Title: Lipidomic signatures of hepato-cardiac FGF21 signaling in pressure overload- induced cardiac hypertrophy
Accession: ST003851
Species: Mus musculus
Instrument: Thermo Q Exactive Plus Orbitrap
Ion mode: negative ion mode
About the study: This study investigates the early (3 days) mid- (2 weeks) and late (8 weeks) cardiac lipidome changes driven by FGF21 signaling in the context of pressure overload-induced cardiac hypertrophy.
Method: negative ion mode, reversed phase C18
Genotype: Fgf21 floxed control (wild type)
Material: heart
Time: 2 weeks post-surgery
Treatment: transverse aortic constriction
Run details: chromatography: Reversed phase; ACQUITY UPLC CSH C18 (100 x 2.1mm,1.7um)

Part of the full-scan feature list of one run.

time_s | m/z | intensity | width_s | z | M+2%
498 | 157.8996 | 8.3e4 | 20 | - | -
498 | 202.8563 | 8.0e4 | 22 | - | -
498 | 297.1628 | 7.3e4 | 24 | - | -
498 | 495.0287 | 7.2e4 | 18 | - | -
498 | 194.9878 | 8.4e4 | 27 | - | -
499 | 867.5960 | 3.3e5 | 12 | 1 | -
499 | 923.4638 | 2.1e5 | 11 | - | -
499 | 911.4301 | 1.2e5 | 8 | - | -
499 | 245.0041 | 8.1e4 | 50 | - | -
499 | 431.0161 | 7.8e4 | 21 | - | -
499 | 1070.3873 | 7.6e4 | 7 | - | -
499 | 230.9880 | 7.5e4 | 21 | - | -
499 | 511.0399 | 6.9e4 | 22 | - | -
499 | 509.0441 | 6.5e4 | 22 | - | -
500 | 445.0119 | 7.2e4 | 23 | - | -
500 | 896.4443 | 7.1e4 | 12 | - | -
501 | 293.1763 | 9.7e4 | 32 | - | -
501 | 659.0359 | 6.4e4 | 12 | - | -
502 | 212.9101 | 2.3e5 | 14 | - | -
502 | 848.4555 | 1.6e5 | 11 | - | -
502 | 767.5332 | 8.6e4 | 9 | - | -
503 | 864.4501 | 1.4e5 | 21 | - | -
503 | 215.8453 | 1.3e5 | 12 | - | -
503 | 230.9880 | 8.1e4 | 3 | - | -
503 | 435.0276 | 7.4e4 | 27 | - | -
503 | 301.9559 | 6.7e4 | 11 | - | -
504 | 473.2830 | 1.2e5 | 41 | - | -
504 | 195.0065 | 6.8e4 | 34 | - | -
504 | 862.5616 | 6.3e4 | 26 | 1 | -
504 | 224.9951 | 6.3e4 | 24 | - | -
504 | 826.5620 | 1.4e5 | 19 | - | -
504 | 849.4582 | 9.0e4 | 11 | - | -
504 | 397.0310 | 7.5e4 | 32 | - | -
504 | 264.9909 | 6.6e4 | 21 | - | -
505 | 897.4597 | 2.1e5 | 9 | 1 | -
505 | 226.9943 | 1.2e5 | 25 | - | -
505 | 162.9976 | 7.0e4 | 31 | - | -
505 | 238.9945 | 7.0e4 | 36 | - | -
505 | 601.0308 | 6.6e4 | 40 | - | -
505 | 230.9878 | 6.5e4 | 4 | - | -
506 | 342.8558 | 2.8e5 | 13 | - | -
506 | 914.4558 | 1.5e5 | 14 | - | -
506 | 332.9985 | 6.9e4 | 27 | - | -
506 | 183.0064 | 6.7e4 | 22 | - | -
506 | 483.0456 | 6.5e4 | 27 | - | -
506 | 827.5652 | 8.3e4 | 20 | - | -
506 | 333.0186 | 8.0e4 | 27 | - | -
506 | 356.9995 | 7.5e4 | 36 | - | -
506 | 413.0058 | 7.4e4 | 16 | - | -
506 | 301.0119 | 6.8e4 | 30 | - | -
507 | 752.5246 | 1.7e5 | 12 | 1 | -
507 | 341.8580 | 1.6e5 | 14 | - | -
507 | 814.5530 | 1.3e5 | 15 | - | -
507 | 200.1184 | 1.1e5 | 20 | - | -
507 | 176.9970 | 8.8e4 | 22 | - | -
507 | 205.0086 | 7.7e4 | 24 | - | -
507 | 912.4551 | 7.0e4 | 15 | - | -
507 | 154.9913 | 6.3e4 | 35 | - | -
507 | 164.9957 | 6.3e4 | 27 | - | -
508 | 220.8868 | 1.6e5 | 8 | - | -
508 | 222.8839 | 1.2e5 | 6 | - | -
508 | 305.0232 | 9.6e4 | 24 | - | -
508 | 401.0060 | 8.2e4 | 39 | - | -
508 | 207.0045 | 7.1e4 | 23 | - | -
508 | 267.0064 | 7.0e4 | 36 | - | -
508 | 865.4529 | 8.8e4 | 22 | - | -
508 | 483.0090 | 7.5e4 | 39 | - | -
509 | 212.9973 | 9.4e4 | 11 | - | -
509 | 214.9930 | 8.4e4 | 46 | - | -
509 | 964.5082 | 6.6e4 | 6 | - | -
509 | 314.8610 | 6.4e4 | 10 | - | -
509 | 421.0122 | 6.4e4 | 37 | - | -
510 | 913.4540 | 3.1e5 | 14 | - | -
510 | 965.5068 | 9.2e4 | 8 | 1 | -
510 | 987.5279 | 6.9e4 | 8 | - | -
510 | 321.0182 | 6.9e4 | 27 | - | -
510 | 323.0140 | 1.2e5 | 24 | - | -
510 | 283.0012 | 9.3e4 | 38 | - | -
510 | 300.9919 | 8.2e4 | 38 | - | -
510 | 182.9863 | 6.6e4 | 34 | - | -
511 | 192.9884 | 9.1e4 | 20 | - | -
511 | 479.0339 | 7.6e4 | 27 | - | -
511 | 343.8534 | 7.2e4 | 14 | - | -
511 | 289.0118 | 6.8e4 | 38 | - | -
511 | 367.0205 | 6.7e4 | 24 | - | -
511 | 358.9956 | 6.6e4 | 19 | - | -
512 | 341.0044 | 1.2e5 | 29 | - | -
512 | 841.6070 | 1.2e5 | 8 | - | -
512 | 180.9883 | 9.1e4 | 28 | - | -
512 | 337.0299 | 8.7e4 | 18 | - | -
512 | 451.0392 | 8.7e4 | 69 | - | -
512 | 391.0026 | 6.9e4 | 32 | - | -
512 | 768.5470 | 6.4e4 | 9 | - | -
512 | 291.0074 | 1.3e5 | 23 | - | -
512 | 850.5982 | 1.1e5 | 7 | - | -
512 | 1207.7696 | 1.0e5 | 7 | 1 | -
512 | 222.9994 | 9.9e4 | 20 | - | -
512 | 399.0100 | 8.7e4 | 21 | - | -
512 | 611.0340 | 7.4e4 | 20 | - | -
512 | 276.9917 | 7.4e4 | 20 | - | -
512 | 547.0217 | 7.3e4 | 36 | - | -
512 | 395.0155 | 6.8e4 | 30 | - | -
513 | 842.5921 | 3.2e5 | 8 | 1 | -
513 | 405.0173 | 1.1e5 | 27 | - | -
513 | 308.9981 | 8.3e4 | 21 | - | -
513 | 230.9881 | 7.4e4 | 8 | - | -
513 | 475.0221 | 6.7e4 | 34 | - | -
513 | 615.0463 | 6.5e4 | 27 | - | -
513 | 435.0079 | 6.5e4 | 35 | - | -
513 | 499.0212 | 6.5e4 | 24 | - | -
515 | 188.9971 | 1.1e5 | 74 | - | -
515 | 273.0169 | 1.2e5 | 21 | - | -
515 | 1029.5257 | 1.0e5 | 17 | - | -
515 | 875.5662 | 1.0e5 | 8 | 1 | -
515 | 353.0246 | 9.4e4 | 24 | - | -
515 | 543.0464 | 8.2e4 | 18 | - | -
515 | 194.9233 | 6.9e4 | 27 | - | -
515 | 637.0503 | 6.6e4 | 20 | - | -
516 | 1026.5236 | 1.8e5 | 20 | - | -
516 | 218.9880 | 1.4e5 | 17 | - | -
516 | 197.0022 | 9.3e4 | 32 | - | -
516 | 501.0364 | 7.1e4 | 40 | - | -
516 | 629.0250 | 7.1e4 | 22 | - | -
516 | 212.9968 | 7.0e4 | 5 | - | -
516 | 351.0456 | 6.3e4 | 6 | - | -
517 | 672.4984 | 1.3e5 | 15 | 1 | -
517 | 509.0245 | 9.1e4 | 22 | - | -
517 | 201.9399 | 7.8e4 | 10 | - | -
517 | 164.8943 | 6.5e4 | 21 | - | -
517 | 493.0497 | 6.5e4 | 19 | - | -
517 | 433.0485 | 6.3e4 | 21 | - | -
517 | 864.6128 | 2.4e5 | 8 | 1 | -
517 | 202.9387 | 1.1e5 | 16 | - | -
517 | 820.5712 | 1.1e5 | 5 | - | -
517 | 427.0213 | 8.6e4 | 28 | - | -
517 | 497.0246 | 8.5e4 | 34 | - | -
517 | 158.8918 | 8.0e4 | 21 | - | -
517 | 206.9879 | 7.9e4 | 33 | - | -
517 | 190.8873 | 7.8e4 | 19 | - | -
517 | 767.5326 | 7.7e4 | 8 | - | -
517 | 517.0311 | 7.2e4 | 44 | - | -
518 | 467.0142 | 7.0e4 | 22 | - | -
518 | 206.9415 | 7.0e4 | 9 | - | -
519 | 159.8925 | 1.4e5 | 10 | - | -
519 | 702.5090 | 8.0e4 | 12 | - | -
519 | 932.5435 | 2.5e5 | 9 | 1 | 41
519 | 715.5661 | 8.8e4 | 5 | - | -
519 | 215.0130 | 7.3e4 | 24 | - | -
519 | 707.0540 | 6.8e4 | 14 | - | -
520 | 547.0580 | 8.6e4 | 9 | - | -
521 | 992.5694 | 3.0e5 | 18 | 1 | 32
521 | 870.4471 | 2.6e5 | 9 | - | -
521 | 946.5808 | 1.8e5 | 12 | 1 | -
521 | 877.7381 | 1.4e5 | 10 | - | -
521 | 206.9718 | 1.3e5 | 6 | - | -
521 | 383.0155 | 1.3e5 | 6 | - | -
522 | 871.4451 | 3.5e5 | 14 | - | -
522 | 173.9250 | 1.9e5 | 13 | - | -
522 | 531.0270 | 7.8e4 | 34 | - | -
523 | 248.9990 | 1.0e5 | 64 | - | -
523 | 821.5786 | 7.3e4 | 10 | - | -
523 | 870.5601 | 1.3e5 | 7 | - | -
523 | 726.5270 | 1.1e5 | 7 | - | -
523 | 459.0276 | 6.5e4 | 9 | - | -
524 | 675.0463 | 1.3e5 | 6 | - | -
524 | 895.5821 | 1.3e5 | 15 | - | -
524 | 786.5666 | 1.2e5 | 2 | - | -
524 | 569.0238 | 9.8e4 | 9 | - | -
524 | 171.0063 | 8.2e4 | 22 | - | -
524 | 385.0115 | 6.8e4 | 11 | - | -
525 | 259.0010 | 1.6e5 | 4 | - | -
525 | 913.5810 | 1.6e5 | 10 | 1 | -
525 | 816.5557 | 1.3e5 | 11 | - | -
525 | 543.0462 | 1.1e5 | 6 | - | -
525 | 227.9726 | 9.2e4 | 14 | - | -
525 | 299.0156 | 6.9e4 | 4 | - | -
525 | 274.9954 | 6.7e4 | 7 | - | -
525 | 1028.5245 | 2.7e5 | 20 | - | -
525 | 551.0335 | 1.0e5 | 47 | - | -
525 | 537.0179 | 8.1e4 | 21 | - | -
525 | 171.0188 | 7.5e4 | 33 | - | -
525 | 305.0035 | 6.4e4 | 30 | - | -
526 | 906.6143 | 2.2e5 | 12 | - | -
526 | 195.0065 | 7.4e4 | 5 | - | -
526 | 820.5550 | 7.1e4 | 10 | - | -
527 | 887.5658 | 2.3e5 | 12 | 1 | -
527 | 597.0190 | 8.4e4 | 39 | - | -
527 | 1457.0778 | 8.2e4 | 8 | - | -
527 | 629.0253 | 7.1e4 | 10 | - | -
527 | 465.0544 | 6.3e4 | 8 | - | -
528 | 718.5248 | 1.5e5 | 5 | - | -
528 | 413.0257 | 7.7e4 | 4 | - | -
528 | 639.0290 | 6.7e4 | 7 | - | -
528 | 358.9959 | 6.3e4 | 5 | - | -
528 | 487.0207 | 9.5e4 | 79 | - | -
528 | 852.4499 | 9.3e4 | 7 | - | -
528 | 643.0408 | 9.0e4 | 6 | - | -
528 | 289.0117 | 8.9e4 | 41 | - | -
528 | 579.0279 | 8.5e4 | 18 | - | -
528 | 281.0056 | 7.6e4 | 46 | - | -
